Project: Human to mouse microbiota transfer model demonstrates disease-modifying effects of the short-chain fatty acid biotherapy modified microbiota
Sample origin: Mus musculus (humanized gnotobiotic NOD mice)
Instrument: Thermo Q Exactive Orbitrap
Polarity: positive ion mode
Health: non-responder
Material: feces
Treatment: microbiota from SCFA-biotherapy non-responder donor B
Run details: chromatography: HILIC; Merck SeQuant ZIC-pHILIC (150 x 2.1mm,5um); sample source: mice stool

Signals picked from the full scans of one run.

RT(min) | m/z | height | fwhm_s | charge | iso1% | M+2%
4.55 | 431.2193 | 3.6e6 | 14 | - | - | -
4.55 | 444.2954 | 3.5e6 | 28 | - | - | -
4.57 | 253.0712 | 1.4e6 | 5 | - | - | -
4.57 | 388.2713 | 1.3e6 | 21 | - | - | -
4.58 | 300.2026 | 5.0e6 | 8 | - | - | -
4.58 | 377.2901 | 2.7e6 | 26 | - | - | -
4.58 | 339.1937 | 2.2e6 | 21 | - | - | -
4.58 | 414.1552 | 1.8e6 | 39 | - | - | -
4.58 | 418.2616 | 1.5e6 | 25 | - | - | -
4.58 | 394.2599 | 1.3e6 | 30 | - | - | -
4.60 | 375.2742 | 2.5e6 | 35 | - | - | -
4.60 | 415.2226 | 2.3e6 | 23 | - | - | -
4.60 | 437.3025 | 2.1e6 | 27 | - | - | -
4.60 | 114.0916 | 1.7e6 | 7 | - | - | -
4.60 | 591.3060 | 1.5e6 | 11 | - | - | -
4.61 | 430.2810 | 1.9e6 | 49 | - | - | -
4.61 | 404.1715 | 1.2e6 | 33 | - | - | -
4.63 | 231.1709 | 5.1e6 | 8 | - | - | -
4.63 | 411.2381 | 3.7e6 | 45 | - | - | -
4.63 | 448.2817 | 3.6e6 | 19 | 1 | 35 | -
4.63 | 430.3167 | 2.4e6 | 14 | 1 | 46 | -
4.63 | 379.3058 | 2.0e6 | 22 | - | - | -
4.63 | 420.1664 | 1.7e6 | 23 | - | - | -
4.63 | 390.1555 | 1.5e6 | 19 | - | - | -
4.63 | 368.1706 | 1.4e6 | 6 | - | - | -
4.63 | 443.2848 | 1.3e6 | 12 | - | - | -
4.63 | 420.2752 | 1.3e6 | 22 | - | - | -
4.63 | 338.1600 | 1.3e6 | 11 | - | - | -
4.63 | 422.1814 | 1.2e6 | 6 | - | - | -
4.64 | 450.1766 | 3.7e6 | 7 | 1 | 26 | -
4.64 | 428.3013 | 3.6e6 | 12 | 1 | 34 | -
4.64 | 239.1498 | 3.2e6 | 5 | - | - | -
4.64 | 378.1550 | 1.6e6 | 12 | - | - | -
4.64 | 406.2255 | 1.4e6 | 40 | - | - | -
4.64 | 381.1182 | 1.2e6 | 11 | - | - | -
4.66 | 402.2859 | 4.0e6 | 7 | - | - | -
4.66 | 256.1762 | 2.4e6 | 5 | - | - | -
4.66 | 380.1707 | 1.3e6 | 14 | - | - | -
4.66 | 915.4945 | 1.2e6 | 18 | - | - | -
4.67 | 510.3285 | 4.8e6 | 7 | 1 | 35 | -
4.67 | 393.2274 | 3.4e6 | 61 | - | - | -
4.67 | 571.3068 | 1.6e6 | 5 | - | - | -
4.67 | 398.2549 | 1.3e6 | 6 | - | - | -
4.69 | 434.2573 | 5.0e6 | 6 | 1 | 27 | -
4.69 | 547.3109 | 3.9e6 | 6 | - | - | -
4.69 | 545.2915 | 3.9e6 | 5 | 1 | 37 | -
4.69 | 400.2699 | 2.3e6 | 7 | - | - | -
4.69 | 604.3066 | 2.0e6 | 49 | - | - | -
4.69 | 239.1647 | 1.8e6 | 12 | - | - | -
4.69 | 424.2354 | 1.8e6 | 50 | - | - | -
4.69 | 349.2591 | 1.8e6 | 6 | - | - | -
4.69 | 584.3666 | 1.5e6 | 6 | - | - | -
4.69 | 388.1879 | 1.5e6 | 11 | - | - | -
4.69 | 413.2523 | 1.5e6 | 20 | - | - | -
4.69 | 511.2554 | 1.4e6 | 8 | - | - | -
4.69 | 555.3415 | 1.4e6 | 5 | - | - | -
4.69 | 310.2103 | 1.4e6 | 9 | - | - | -
4.69 | 338.1719 | 1.4e6 | 4 | - | - | -
4.69 | 635.3399 | 1.4e6 | 5 | - | - | -
4.69 | 548.3075 | 1.3e6 | 7 | - | - | -
4.69 | 565.3549 | 1.2e6 | 8 | - | - | -
4.71 | 466.2922 | 4.1e6 | 6 | - | - | -
4.71 | 450.2969 | 3.8e6 | 7 | - | - | -
4.71 | 412.2393 | 3.7e6 | 28 | - | - | -
4.71 | 650.3396 | 3.0e6 | 7 | - | - | -
4.71 | 640.3282 | 2.4e6 | 7 | - | - | -
4.71 | 458.2780 | 2.3e6 | 5 | - | - | -
4.71 | 539.3459 | 2.1e6 | 6 | - | - | -
4.71 | 292.2127 | 2.1e6 | 7 | - | - | -
4.71 | 586.3422 | 1.9e6 | 18 | 1 | 43 | -
4.71 | 496.3050 | 1.8e6 | 6 | - | - | -
4.71 | 369.2271 | 1.7e6 | 39 | - | - | -
4.71 | 470.2330 | 1.6e6 | 5 | - | - | -
4.71 | 402.1950 | 1.5e6 | 5 | - | - | -
4.71 | 482.2576 | 1.5e6 | 9 | - | - | -
4.71 | 329.2323 | 1.4e6 | 41 | - | - | -
4.71 | 237.1491 | 1.3e6 | 14 | - | - | -
4.71 | 430.2270 | 1.3e6 | 7 | - | - | -
4.71 | 378.2491 | 1.3e6 | 9 | - | - | -
4.71 | 582.3515 | 1.3e6 | 5 | - | - | -
4.72 | 484.3042 | 2.5e6 | 5 | - | - | -
4.72 | 404.2093 | 2.1e6 | 8 | - | - | -
4.72 | 423.2750 | 1.9e6 | 8 | - | - | -
4.72 | 361.1764 | 1.7e6 | 35 | - | - | -
4.72 | 579.3042 | 1.5e6 | 6 | - | - | -
4.72 | 589.2872 | 1.3e6 | 6 | - | - | -
4.74 | 535.2751 | 1.4e6 | 9 | - | - | -
4.75 | 493.2373 | 1.3e6 | 10 | - | - | -
4.75 | 505.2671 | 1.2e6 | 21 | - | - | -
4.78 | 389.1959 | 1.2e6 | 32 | - | - | -
4.81 | 624.4474 | 2.5e6 | 12 | 1 | 44 | -
4.81 | 439.3578 | 1.9e6 | 11 | - | - | -
4.83 | 374.3276 | 3.7e6 | 10 | - | - | -
4.83 | 533.3301 | 1.9e6 | 8 | - | - | -
4.83 | 520.3649 | 1.5e6 | 9 | - | - | -
4.84 | 518.3503 | 3.5e6 | 34 | 1 | 37 | -
4.84 | 457.3682 | 3.1e6 | 13 | 1 | 33 | -
4.84 | 423.3628 | 1.8e6 | 10 | - | - | -
4.84 | 272.1133 | 1.5e6 | 10 | - | - | -
4.84 | 376.2231 | 1.4e6 | 9 | - | - | -
